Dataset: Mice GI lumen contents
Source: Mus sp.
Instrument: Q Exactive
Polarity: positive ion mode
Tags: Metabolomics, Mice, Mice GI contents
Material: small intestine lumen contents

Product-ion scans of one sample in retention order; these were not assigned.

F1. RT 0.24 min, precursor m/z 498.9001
Ion m/z | 80.948 | 82.945 | 96.922 | 98.919 | 101.006 | 112.896 | 114.893 | 120.003 | 149.993 | 150.014 | 161.926 | 164.029 | 165.988 | 169.985 | 176.040 | 177.025 | 180.003 | 185.960 | 191.040 | 191.077 | 192.999 | 193.035 | 201.934 | 206.056 | 207.014 | 207.051 | 332.118 | 410.245
rel_int | 13.3 | 10.7 | 13.4 | 6.8 | 6.0 | 100.0 | 39.7 | 6.8 | 6.7 | 32.1 | 6.0 | 9.0 | 10.9 | 20.9 | 6.0 | 26.7 | 14.5 | 22.0 | 45.3 | 22.3 | 24.7 | 10.6 | 7.5 | 7.8 | 51.2 | 16.0 | 5.7 | 6.2

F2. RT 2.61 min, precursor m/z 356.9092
Ion m/z | 74.930 | 90.977 | 95.860 | 98.087 | 220.934 | 231.877 | 288.921 | 307.936 | 334.831
rel_int | 6.8 | 100.0 | 5.7 | 5.6 | 75.5 | 6.5 | 23.0 | 5.9 | 6.1

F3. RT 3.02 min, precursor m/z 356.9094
Ion m/z | 55.985 | 87.106 | 90.977 | 147.974 | 158.964 | 220.934 | 246.944 | 288.922
rel_int | 3.5 | 3.9 | 100.0 | 4.3 | 5.4 | 77.0 | 4.3 | 24.8

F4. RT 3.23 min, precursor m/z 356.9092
Ion m/z | 88.980 | 90.977 | 102.091 | 142.070 | 184.903 | 216.177 | 220.934 | 243.054 | 276.918 | 288.921 | 297.885 | 325.368
rel_int | 4.0 | 100.0 | 10.5 | 4.6 | 5.6 | 4.7 | 75.7 | 4.7 | 4.7 | 26.6 | 5.6 | 4.7

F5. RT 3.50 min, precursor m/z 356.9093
Ion m/z | 60.045 | 60.047 | 77.942 | 90.977 | 135.919 | 142.103 | 220.934 | 263.172 | 288.922 | 331.262
rel_int | 3.0 | 3.3 | 3.6 | 100.0 | 4.1 | 4.1 | 60.3 | 4.3 | 29.1 | 4.2

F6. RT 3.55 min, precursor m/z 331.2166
Ion m/z | 70.884 | 80.948 | 89.983 | 128.954 | 145.188 | 149.060 | 167.167 | 168.175 | 324.359 | 331.217
rel_int | 4.8 | 15.3 | 5.3 | 31.1 | 5.3 | 22.0 | 4.8 | 89.6 | 5.5 | 100.0

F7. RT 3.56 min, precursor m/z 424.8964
Ion m/z | 58.017 | 60.939 | 61.022 | 90.977 | 148.170 | 152.933 | 182.842 | 207.009 | 220.934 | 288.922
rel_int | 4.1 | 4.4 | 5.1 | 100.0 | 5.2 | 5.4 | 5.4 | 5.5 | 75.5 | 23.3

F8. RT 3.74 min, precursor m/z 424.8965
Ion m/z | 90.977 | 169.102 | 207.157 | 220.934 | 246.112 | 288.922 | 297.680
rel_int | 100.0 | 5.7 | 6.0 | 58.5 | 6.7 | 30.6 | 5.9

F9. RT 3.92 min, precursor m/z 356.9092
Ion m/z | 50.961 | 64.929 | 86.911 | 90.977 | 117.079 | 134.081 | 158.964 | 182.216 | 220.934 | 272.181 | 288.922
rel_int | 2.1 | 2.8 | 2.5 | 100.0 | 3.2 | 2.7 | 3.3 | 2.9 | 65.8 | 3.3 | 29.3

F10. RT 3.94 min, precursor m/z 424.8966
Ion m/z | 53.040 | 68.908 | 90.977 | 147.819 | 220.934 | 238.166 | 270.332 | 288.921 | 381.395
rel_int | 3.0 | 3.4 | 100.0 | 3.5 | 62.8 | 3.4 | 3.7 | 33.6 | 4.3

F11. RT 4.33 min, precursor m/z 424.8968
Ion m/z | 56.919 | 64.046 | 77.075 | 90.007 | 90.977 | 180.977 | 195.136 | 220.935 | 221.796 | 288.922
rel_int | 3.5 | 4.0 | 3.8 | 3.8 | 100.0 | 4.5 | 4.5 | 62.1 | 4.4 | 44.8

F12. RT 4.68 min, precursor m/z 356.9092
Ion m/z | 56.042 | 80.948 | 90.917 | 90.977 | 98.078 | 139.179 | 158.964 | 220.934 | 221.937 | 266.200 | 288.922
rel_int | 2.4 | 4.0 | 2.4 | 100.0 | 2.5 | 3.0 | 3.6 | 60.8 | 2.9 | 3.0 | 26.2

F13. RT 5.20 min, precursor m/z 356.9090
Ion m/z | 61.965 | 80.948 | 82.897 | 83.053 | 90.977 | 109.101 | 126.835 | 185.195 | 220.934 | 283.127 | 288.922 | 315.900 | 323.033
rel_int | 3.1 | 4.1 | 3.6 | 2.8 | 100.0 | 3.6 | 3.0 | 3.2 | 66.2 | 3.4 | 24.8 | 3.7 | 3.5

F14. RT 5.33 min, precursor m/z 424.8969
Ion m/z | 55.939 | 85.028 | 89.060 | 90.977 | 176.980 | 185.954 | 195.117 | 220.935 | 228.020 | 239.148 | 288.922 | 316.214 | 344.412
rel_int | 3.2 | 4.6 | 4.9 | 100.0 | 4.0 | 4.1 | 4.9 | 50.3 | 4.1 | 4.5 | 37.8 | 4.5 | 4.2

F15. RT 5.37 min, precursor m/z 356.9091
Ion m/z | 52.044 | 57.035 | 65.040 | 74.093 | 79.013 | 90.977 | 91.104 | 116.053 | 117.970 | 160.796 | 169.881 | 173.838 | 220.934 | 288.922 | 306.880 | 317.193
rel_int | 2.8 | 2.6 | 3.1 | 2.9 | 3.3 | 100.0 | 3.1 | 6.0 | 3.4 | 3.5 | 3.4 | 3.3 | 69.4 | 26.9 | 3.9 | 4.3

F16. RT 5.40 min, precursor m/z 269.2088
Ion m/z | 73.040 | 75.104 | 80.948 | 83.086 | 133.839 | 174.845 | 213.261 | 269.209
rel_int | 9.6 | 5.8 | 7.2 | 10.0 | 7.0 | 7.3 | 7.0 | 100.0

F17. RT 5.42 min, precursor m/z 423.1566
Ion m/z | 68.987 | 80.948 | 82.945 | 90.977 | 97.919 | 129.841 | 195.123 | 218.920 | 220.934 | 235.281 | 252.226 | 276.286 | 288.922 | 419.983
rel_int | 4.2 | 4.3 | 11.0 | 100.0 | 4.0 | 3.7 | 4.7 | 6.0 | 46.1 | 4.0 | 4.3 | 5.1 | 22.6 | 4.2

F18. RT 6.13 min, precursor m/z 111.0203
Ion m/z | 58.066 | 61.087 | 69.045 | 70.065 | 72.937 | 77.999 | 78.999 | 79.003 | 79.997 | 87.004 | 88.004 | 89.002 | 90.948 | 95.036 | 97.010 | 98.007 | 105.003
rel_int | 6.4 | 1.6 | 1.8 | 4.7 | 2.0 | 32.5 | 9.0 | 1.9 | 4.7 | 62.7 | 100.0 | 35.7 | 2.0 | 2.0 | 17.3 | 7.7 | 1.7

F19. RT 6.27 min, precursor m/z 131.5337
Ion m/z | 62.929 | 65.079 | 72.081 | 72.907 | 77.999 | 78.999 | 79.997 | 86.096 | 87.004 | 88.004 | 88.076 | 89.002 | 97.010 | 98.007 | 100.014 | 113.964 | 115.964 | 116.972 | 117.960 | 121.966
rel_int | 5.4 | 2.1 | 4.1 | 1.9 | 11.3 | 12.4 | 3.0 | 24.6 | 27.6 | 100.0 | 3.9 | 45.5 | 19.3 | 8.6 | 5.4 | 15.8 | 27.6 | 2.9 | 10.0 | 5.3

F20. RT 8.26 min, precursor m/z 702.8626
Ion m/z | 90.977 | 108.064 | 137.958 | 156.975 | 158.964 | 169.862 | 178.853 | 193.897 | 201.131 | 226.951 | 260.260 | 294.938 | 339.289 | 341.705 | 354.667 | 362.926 | 437.141 | 463.024 | 550.116 | 570.569 | 578.997 | 628.628 | 676.833
rel_int | 53.3 | 2.1 | 2.7 | 2.3 | 53.6 | 2.3 | 2.4 | 2.8 | 2.3 | 100.0 | 3.1 | 2.8 | 4.3 | 2.6 | 2.9 | 12.2 | 2.7 | 2.3 | 2.6 | 2.9 | 2.5 | 2.8 | 3.4

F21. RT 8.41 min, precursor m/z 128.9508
Ion m/z | 68.994 | 77.001 | 77.999 | 86.006 | 87.004 | 88.953 | 89.008 | 96.009 | 98.013 | 110.020 | 111.968 | 112.967 | 113.964
rel_int | 1.5 | 4.0 | 61.5 | 6.8 | 100.0 | 2.7 | 1.1 | 2.6 | 1.0 | 1.5 | 5.5 | 4.4 | 72.5

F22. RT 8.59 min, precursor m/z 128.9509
Ion m/z | 68.994 | 72.937 | 77.001 | 77.999 | 82.014 | 84.044 | 86.006 | 86.956 | 87.004 | 88.953 | 96.009 | 97.008 | 100.024 | 111.968 | 112.967 | 113.964
rel_int | 1.5 | 1.1 | 3.2 | 49.1 | 1.0 | 3.3 | 6.4 | 1.1 | 100.0 | 6.4 | 3.6 | 2.1 | 1.5 | 4.8 | 1.8 | 61.0
